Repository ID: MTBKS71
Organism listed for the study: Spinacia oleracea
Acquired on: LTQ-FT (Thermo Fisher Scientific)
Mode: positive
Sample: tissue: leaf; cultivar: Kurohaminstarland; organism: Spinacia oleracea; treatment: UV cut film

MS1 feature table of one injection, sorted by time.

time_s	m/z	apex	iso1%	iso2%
726	691.047	1.2e4	-	-
726	614.267	1.2e4	-	-
728	394.889	8.0e3	-	-
729	371.605	1.2e4	-	-
731	394.909	2.9e4	-	-
731	425.287	2.7e4	-	-
731	460.726	2.2e4	-	-
731	394.091	1.5e4	-	-
731	381.036	8.8e3	-	-
731	812.419	8.5e3	-	-
732	308.085	2.9e4	-	-
732	102.362	2.0e4	-	-
732	691.074	2.0e4	-	-
732	403.097	1.6e4	-	-
732	614.291	1.5e4	-	-
732	308.582	9.7e3	-	-
732	359.743	8.2e3	-	-
734	429.118	2.0e4	-	-
734	552.851	1.4e4	-	-
734	789.780	1.3e4	-	-
734	394.896	1.3e4	-	-
734	425.275	1.2e4	-	-
734	502.594	1.1e4	-	-
734	460.713	1.1e4	-	-
734	368.573	8.7e3	-	-
735	540.613	2.1e4	-	-
735	344.487	1.8e4	-	-
735	236.184	9.5e3	-	-
737	325.480	1.1e4	-	-
739	245.077	2.5e4	-	-
739	1118.724	1.4e4	68	-
739	286.104	9.8e3	-	-
741	350.117	1.5e4	17	-
741	385.129	1.4e4	-	-
741	535.189	8.5e3	-	-
743	405.175	1.7e4	-	-
745	346.055	3.0e4	-	-
745	614.290	1.3e4	-	-
746	376.162	2.0e4	-	-
746	404.924	1.6e4	45	-
748	691.091	1.0e4	-	-
748	789.817	8.3e3	-	-
750	540.947	1.6e4	-	-
752	286.104	1.6e4	-	-
752	348.071	1.3e4	-	-
752	469.354	9.4e3	-	-
756	346.055	3.0e4	-	-
756	368.574	7.9e3	-	-
758	614.268	2.6e4	-	-
758	552.842	2.2e4	-	-
758	173.128	2.0e4	-	-
758	394.890	1.8e4	-	-
758	460.703	1.6e4	-	-
758	1232.792	1.5e4	75	28
758	502.585	1.4e4	-	-
758	368.565	1.3e4	-	-
758	132.102	1.1e4	-	-
760	691.049	2.6e4	-	-
760	646.256	2.3e4	-	-
760	789.763	2.2e4	-	-
760	691.065	2.1e4	-	-
760	614.282	1.9e4	-	-
760	173.128	1.7e4	-	-
760	1105.653	1.7e4	-	-
760	425.267	1.6e4	-	-
760	380.301	1.4e4	-	-
760	552.832	1.2e4	-	-
760	359.736	9.3e3	-	-
760	539.594	9.1e3	-	-
760	345.530	8.4e3	-	-
760	269.802	7.9e3	-	-
761	434.214	2.6e4	29	-
761	558.986	1.8e4	-	-
761	789.787	1.7e4	-	-
761	350.117	1.4e4	-	-
761	502.601	1.3e4	-	-
761	921.412	1.3e4	-	-
761	425.277	1.2e4	-	-
761	447.589	1.1e4	-	-
763	404.924	2.4e4	35	-
763	182.081	2.0e4	-	-
765	552.857	1.8e4	-	-
765	447.390	1.6e4	-	-
765	447.189	1.5e4	-	-
765	1382.094	1.2e4	-	-
766	696.236	2.3e4	37	-
766	614.287	1.6e4	-	-
766	698.251	1.3e4	-	-
768	223.108	2.8e4	-	-
768	223.107	1.8e4	-	-
768	868.273	9.0e3	-	-
769	394.893	1.6e4	-	-
769	368.568	1.1e4	-	-
771	364.066	2.1e4	-	-
773	441.186	1.5e4	-	-
774	691.083	2.3e4	-	-
774	614.297	2.2e4	-	-
774	570.438	2.1e4	-	-
774	552.868	2.1e4	-	-
774	394.908	1.8e4	-	-
